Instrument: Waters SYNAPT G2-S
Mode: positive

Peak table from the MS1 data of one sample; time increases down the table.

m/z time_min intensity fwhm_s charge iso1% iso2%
282.221 14.35 4.2e2 51 - - -
140.971 14.35 2.9e2 56 - - -
335.853 14.35 2.6e2 44 - - -
219.929 14.43 6.6e2 44 - - -
116.927 14.43 2.7e2 35 - - -
263.860 14.43 2.6e2 28 - - -
210.931 14.49 3.9e2 35 - - -
194.939 14.49 2.6e2 28 - - -
310.935 14.54 3.7e2 53 - - -
287.920 14.54 3.6e2 48 - - -
310.157 14.54 3.2e2 44 - - -
235.169 14.54 1.5e2 20 - - -
115.940 14.62 2.4e2 48 - - -
114.067 14.62 1.9e2 25 - - -
256.858 14.62 1.2e2 25 - - -
207.903 14.68 1.5e2 44 - - -
